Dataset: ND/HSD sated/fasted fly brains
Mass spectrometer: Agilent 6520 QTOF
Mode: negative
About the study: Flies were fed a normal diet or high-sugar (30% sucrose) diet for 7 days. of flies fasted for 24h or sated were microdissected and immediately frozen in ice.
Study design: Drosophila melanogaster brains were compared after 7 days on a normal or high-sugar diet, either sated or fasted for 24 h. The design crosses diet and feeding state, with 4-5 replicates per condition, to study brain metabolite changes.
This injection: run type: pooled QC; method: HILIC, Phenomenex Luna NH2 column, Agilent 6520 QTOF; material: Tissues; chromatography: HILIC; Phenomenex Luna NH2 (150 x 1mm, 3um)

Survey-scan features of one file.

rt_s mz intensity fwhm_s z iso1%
332 836.536 6.2e3 30 - -
332 853.487 6.0e3 28 - -
333 831.502 1.7e4 29 1 51
333 293.179 1.2e4 27 1 17
335 807.502 8.8e3 29 - -
335 349.205 2.6e3 27 - -
336 241.217 2.0e4 28 - -
336 854.491 3.0e3 29 - -
338 808.506 4.2e3 26 - -
339 242.220 3.6e3 24 - -
340 829.487 4.0e3 30 1 58
341 239.202 2.5e3 25 1 20
345 805.487 4.7e3 30 1 51
352 227.202 7.4e5 30 1 15
352 323.189 1.6e4 30 1 23
353 116.071 1.3e4 51 - -
353 309.204 5.9e3 29 1 20
355 232.924 3.2e3 64 1 23
360 447.133 3.8e3 36 - -
363 225.185 8.0e3 35 1 21
371 248.972 5.7e3 239 - -
371 179.055 4.8e3 68 - -
371 213.185 3.3e3 31 - -
384 203.082 1.9e4 34 - -
384 299.258 4.0e3 41 1 23
388 456.172 3.8e3 62 - -
390 204.083 2.8e3 33 - -
391 114.056 4.1e4 56 1 8
391 164.071 2.2e4 44 1 12
398 199.170 1.8e4 38 - -
403 200.173 2.6e3 30 - -
410 247.044 2.5e3 40 - -
417 402.132 4.6e3 61 - -
419 149.046 2.4e3 46 - -
421 401.129 2.3e4 114 - -
421 490.159 5.5e3 45 - -
422 341.108 4.5e4 129 1 14
422 377.085 3.6e4 117 1 16
422 363.090 7.8e3 122 1 16
422 404.104 4.8e3 71 - -
